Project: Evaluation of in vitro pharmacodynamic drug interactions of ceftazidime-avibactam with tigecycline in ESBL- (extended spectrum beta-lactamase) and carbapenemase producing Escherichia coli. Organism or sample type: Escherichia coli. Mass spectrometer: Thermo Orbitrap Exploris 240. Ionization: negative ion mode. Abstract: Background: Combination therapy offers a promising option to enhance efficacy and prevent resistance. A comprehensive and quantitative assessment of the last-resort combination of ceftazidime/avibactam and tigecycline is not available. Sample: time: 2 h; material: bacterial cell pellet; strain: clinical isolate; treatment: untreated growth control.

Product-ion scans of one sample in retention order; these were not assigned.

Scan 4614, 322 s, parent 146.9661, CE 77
- large, above 30% of base peak: 61.9885

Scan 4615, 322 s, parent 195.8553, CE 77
- small, below 5%: 45.9935
- large, above 30% of base peak: 61.9884

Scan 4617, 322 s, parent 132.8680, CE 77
- small, below 5%: 58.2881	42.9996	51.6644	118.6526	49.7943
- large, above 30% of base peak: 132.8681

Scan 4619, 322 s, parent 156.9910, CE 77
- medium, 5-30%: 90.0753	112.9224	81.0384
- large, above 30% of base peak: 59.0139

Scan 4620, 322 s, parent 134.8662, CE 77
- small, below 5%: 124.1993	45.5048	86.5062	57.5753
- large, above 30% of base peak: 134.8656

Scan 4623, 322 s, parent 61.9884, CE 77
- medium, 5-30%: 45.9935
- large, above 30% of base peak: 61.9885

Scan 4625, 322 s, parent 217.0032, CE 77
- medium, 5-30%: 174.9931	217.0042
- large, above 30% of base peak: 59.0139

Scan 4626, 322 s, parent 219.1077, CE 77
- medium, 5-30%: 59.0141	203.1039	56.9028
- large, above 30% of base peak: 137.1048

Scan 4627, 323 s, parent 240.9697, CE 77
- medium, 5-30%: 124.8387
- large, above 30% of base peak: 59.0139

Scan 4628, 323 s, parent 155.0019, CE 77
- large, above 30% of base peak: 84.3057	141.9721	81.1855	56.1573	52.7267	75.0345	55.1735	65.4744

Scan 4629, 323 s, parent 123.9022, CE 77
- medium, 5-30%: 113.3086	53.2880	60.4956	110.2101
- large, above 30% of base peak: 123.9024

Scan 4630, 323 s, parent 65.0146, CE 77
- small, below 5%: 58.1257
- large, above 30% of base peak: 65.0146

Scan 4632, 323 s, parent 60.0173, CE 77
- small, below 5%: 59.0141
- large, above 30% of base peak: 60.0173

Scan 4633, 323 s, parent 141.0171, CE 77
- large, above 30% of base peak: 59.0139

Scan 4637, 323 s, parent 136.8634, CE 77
- medium, 5-30%: 90.0959	88.0804	46.0016
- large, above 30% of base peak: 136.8630

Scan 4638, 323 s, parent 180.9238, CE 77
- medium, 5-30%: 180.9241	47.1895	50.7436	95.5126	44.7684	43.3615	168.5172
- large, above 30% of base peak: 83.0251

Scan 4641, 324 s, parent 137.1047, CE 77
- small, below 5%: 90.0957	46.0016
- large, above 30% of base peak: 137.1048

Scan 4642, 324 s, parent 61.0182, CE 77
- small, below 5%: 48.9253
- large, above 30% of base peak: 61.0182

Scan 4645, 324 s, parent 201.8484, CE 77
- medium, 5-30%: 60.0175	169.8324	125.0796
- large, above 30% of base peak: 61.9884	59.0139

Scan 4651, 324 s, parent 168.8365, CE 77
- medium, 5-30%: 63.8116	94.8011	102.1951	144.2505	68.3018	46.4864	74.2565	55.4599	41.2535	92.0047
- large, above 30% of base peak: 168.8366

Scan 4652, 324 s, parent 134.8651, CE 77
- small, below 5%: 45.6493	104.3078	47.9211	90.4165
- large, above 30% of base peak: 134.8656

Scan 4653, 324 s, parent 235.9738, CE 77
- medium, 5-30%: 142.0225	92.0536	118.8781
- large, above 30% of base peak: 59.0140

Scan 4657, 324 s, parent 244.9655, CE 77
- medium, 5-30%: 184.9056	219.2331	96.0019	104.1410	65.9580
- large, above 30% of base peak: 59.0138

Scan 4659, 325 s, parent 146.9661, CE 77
- large, above 30% of base peak: 61.9885

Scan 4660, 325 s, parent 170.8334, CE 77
- small, below 5%: 45.4025	87.4770
- medium, 5-30%: 65.0146	45.4520	52.4464	46.0879	73.4330
- large, above 30% of base peak: 170.8335

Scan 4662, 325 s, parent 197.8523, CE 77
- large, above 30% of base peak: 61.9884

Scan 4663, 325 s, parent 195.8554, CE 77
- large, above 30% of base peak: 61.9884

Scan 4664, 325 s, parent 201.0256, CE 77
- small, below 5%: 157.0363	201.0262
- medium, 5-30%: 61.9885
- large, above 30% of base peak: 59.0139

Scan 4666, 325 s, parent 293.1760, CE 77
- medium, 5-30%: 192.1163
- large, above 30% of base peak: 221.1548	220.1472	236.1055

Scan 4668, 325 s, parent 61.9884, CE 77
- medium, 5-30%: 45.9935
- large, above 30% of base peak: 61.9885

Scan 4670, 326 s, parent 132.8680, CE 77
- small, below 5%: 104.2175	48.5702	85.0245	92.7957	58.2940
- large, above 30% of base peak: 132.8680

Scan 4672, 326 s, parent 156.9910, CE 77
- medium, 5-30%: 112.0552
- large, above 30% of base peak: 59.0140

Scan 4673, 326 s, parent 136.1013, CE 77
- medium, 5-30%: 133.2626	76.5088	95.5757	126.2500	71.6511	50.5518
- large, above 30% of base peak: 136.1009

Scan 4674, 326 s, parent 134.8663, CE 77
- small, below 5%: 49.9270
- large, above 30% of base peak: 134.8656

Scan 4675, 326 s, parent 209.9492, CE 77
- medium, 5-30%: 68.6323	137.1101	76.2927
- large, above 30% of base peak: 61.9885	209.9498

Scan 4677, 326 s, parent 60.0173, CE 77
- large, above 30% of base peak: 60.0173

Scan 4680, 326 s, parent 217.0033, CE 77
- medium, 5-30%: 174.9929	217.0034
- large, above 30% of base peak: 59.0139

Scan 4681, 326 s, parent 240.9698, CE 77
- medium, 5-30%: 104.1330	106.0040	53.0623
- large, above 30% of base peak: 59.0139

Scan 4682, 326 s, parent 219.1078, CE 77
- medium, 5-30%: 59.0139	141.9340	201.0096
- large, above 30% of base peak: 137.1047

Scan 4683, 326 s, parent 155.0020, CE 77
- large, above 30% of base peak: 74.5478

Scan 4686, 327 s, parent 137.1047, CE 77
- small, below 5%: 90.0957
- large, above 30% of base peak: 137.1047

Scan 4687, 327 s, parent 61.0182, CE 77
- large, above 30% of base peak: 61.0182

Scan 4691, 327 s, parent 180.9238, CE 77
- medium, 5-30%: 180.9243	72.9854	105.1191	155.8297
- large, above 30% of base peak: 83.0253

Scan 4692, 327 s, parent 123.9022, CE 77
- medium, 5-30%: 41.0147	63.5612	86.2650
- large, above 30% of base peak: 123.9023

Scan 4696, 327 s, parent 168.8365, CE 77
- medium, 5-30%: 152.0629	101.5894	138.1257	67.2262
- large, above 30% of base peak: 168.8368

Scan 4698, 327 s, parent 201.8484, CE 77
- small, below 5%: 185.1863	69.9292
- medium, 5-30%: 201.8477	63.9166
- large, above 30% of base peak: 61.9885	59.0139

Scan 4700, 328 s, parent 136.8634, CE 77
- medium, 5-30%: 90.0957	88.0804	46.0017
- large, above 30% of base peak: 136.8630

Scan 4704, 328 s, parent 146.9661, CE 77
- large, above 30% of base peak: 61.9885

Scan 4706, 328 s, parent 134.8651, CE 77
- small, below 5%: 41.9199	70.3306	44.1574	48.8554
- large, above 30% of base peak: 134.8655

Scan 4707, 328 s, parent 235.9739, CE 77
- medium, 5-30%: 113.2238	72.5477	86.5903	82.9752	50.7651
- large, above 30% of base peak: 59.0138

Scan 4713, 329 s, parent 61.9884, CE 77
- medium, 5-30%: 45.9935
- large, above 30% of base peak: 61.9885

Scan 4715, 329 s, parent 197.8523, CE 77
- large, above 30% of base peak: 61.9885

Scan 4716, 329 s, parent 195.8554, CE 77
- small, below 5%: 45.9937
- large, above 30% of base peak: 61.9885

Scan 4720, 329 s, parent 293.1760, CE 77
- medium, 5-30%: 192.1169	61.9883	96.9606
- large, above 30% of base peak: 221.1551	220.1472	236.1060

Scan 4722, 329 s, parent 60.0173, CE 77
- large, above 30% of base peak: 60.0173

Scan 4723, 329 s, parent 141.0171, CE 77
- large, above 30% of base peak: 59.0139

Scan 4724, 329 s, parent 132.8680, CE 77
- small, below 5%: 67.1667	48.1680	127.2144	58.4532
- large, above 30% of base peak: 132.8681

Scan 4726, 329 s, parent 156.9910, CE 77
- medium, 5-30%: 109.9323
- large, above 30% of base peak: 59.0139

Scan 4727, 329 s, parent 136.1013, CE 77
- medium, 5-30%: 78.9324	55.2970	96.3121	80.8058
- large, above 30% of base peak: 136.1011

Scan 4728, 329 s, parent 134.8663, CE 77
- small, below 5%: 92.7901	42.8916	74.6257
- large, above 30% of base peak: 134.8657

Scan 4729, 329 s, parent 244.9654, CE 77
- medium, 5-30%: 50.7418	62.1346	144.6111	65.7039
- large, above 30% of base peak: 59.0139

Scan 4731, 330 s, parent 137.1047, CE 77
- small, below 5%: 136.8630	137.0831	137.1327
- large, above 30% of base peak: 137.1047

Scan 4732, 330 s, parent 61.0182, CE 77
- large, above 30% of base peak: 61.0182

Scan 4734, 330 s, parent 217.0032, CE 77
- medium, 5-30%: 174.9923	217.0036
- large, above 30% of base peak: 59.0139

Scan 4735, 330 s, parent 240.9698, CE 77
- medium, 5-30%: 126.4387	131.0754	59.4885	102.5129	77.3318
- large, above 30% of base peak: 59.0139

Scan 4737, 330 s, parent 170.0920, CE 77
- small, below 5%: 109.0755
- medium, 5-30%: 97.0758
- large, above 30% of base peak: 153.0655	170.0920	72.0091

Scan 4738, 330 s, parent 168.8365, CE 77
- medium, 5-30%: 128.1069
- large, above 30% of base peak: 168.8364

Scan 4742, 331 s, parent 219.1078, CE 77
- medium, 5-30%: 59.0140	86.3294	71.1549	155.7157
- large, above 30% of base peak: 137.1047

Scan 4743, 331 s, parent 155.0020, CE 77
- large, above 30% of base peak: 89.6089	54.8947	113.1999	60.8748	95.2690	67.5570

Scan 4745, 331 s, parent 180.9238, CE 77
- medium, 5-30%: 180.9237	112.9224	41.0145
- large, above 30% of base peak: 83.0252

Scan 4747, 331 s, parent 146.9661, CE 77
- small, below 5%: 45.9935
- large, above 30% of base peak: 61.9885

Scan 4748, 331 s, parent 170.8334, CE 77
- medium, 5-30%: 46.8924	53.7175	47.1970	43.5822	47.8489
- large, above 30% of base peak: 170.8336

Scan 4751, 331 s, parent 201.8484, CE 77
- medium, 5-30%: 60.0171	84.1336
- large, above 30% of base peak: 61.9884	59.0140

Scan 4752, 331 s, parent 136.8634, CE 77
- medium, 5-30%: 88.0800	46.0016
- large, above 30% of base peak: 136.8629

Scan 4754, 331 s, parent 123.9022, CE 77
- medium, 5-30%: 53.2905	78.7276	61.6717	49.8087
- large, above 30% of base peak: 123.9023

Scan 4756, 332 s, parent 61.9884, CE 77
- medium, 5-30%: 45.9935
- large, above 30% of base peak: 61.9885

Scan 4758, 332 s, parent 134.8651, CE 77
- small, below 5%: 44.3422	79.8605	87.5302
- large, above 30% of base peak: 134.8656

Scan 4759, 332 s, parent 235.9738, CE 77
- medium, 5-30%: 122.1451	166.9820	77.9662	102.9416	78.0976
- large, above 30% of base peak: 59.0139

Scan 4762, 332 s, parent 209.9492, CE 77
- medium, 5-30%: 209.9491	162.9987	140.9560	99.1164	110.8432
- large, above 30% of base peak: 61.9884

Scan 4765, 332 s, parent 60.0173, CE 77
- large, above 30% of base peak: 60.0173

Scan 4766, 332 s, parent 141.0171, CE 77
- large, above 30% of base peak: 59.0139

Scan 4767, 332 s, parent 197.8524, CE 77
- large, above 30% of base peak: 61.9885

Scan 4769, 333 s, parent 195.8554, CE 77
- large, above 30% of base peak: 61.9885

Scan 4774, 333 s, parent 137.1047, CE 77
- small, below 5%: 136.8632	137.0830	137.1324	137.0766	137.0694
- large, above 30% of base peak: 137.1048

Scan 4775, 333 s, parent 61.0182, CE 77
- small, below 5%: 50.9800
- large, above 30% of base peak: 61.0182

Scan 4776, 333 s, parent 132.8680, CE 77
- small, below 5%: 46.2827	84.9427	42.6031	40.7129
- large, above 30% of base peak: 132.8681

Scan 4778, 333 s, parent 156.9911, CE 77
- medium, 5-30%: 154.9973	112.9227
- large, above 30% of base peak: 59.0139

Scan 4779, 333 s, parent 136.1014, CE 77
- medium, 5-30%: 95.4307	74.4759	47.4315	59.9438	69.4515	134.0965	65.5475	61.8539	84.8556
- large, above 30% of base peak: 136.1007

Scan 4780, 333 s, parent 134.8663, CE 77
- small, below 5%: 120.0315	105.8475
- large, above 30% of base peak: 134.8656

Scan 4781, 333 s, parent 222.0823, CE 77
- large, above 30% of base peak: 61.9884	123.9022

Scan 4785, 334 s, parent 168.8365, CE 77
- small, below 5%: 43.8424	73.7619	61.4879	78.7215
- medium, 5-30%: 53.0622
- large, above 30% of base peak: 168.8364
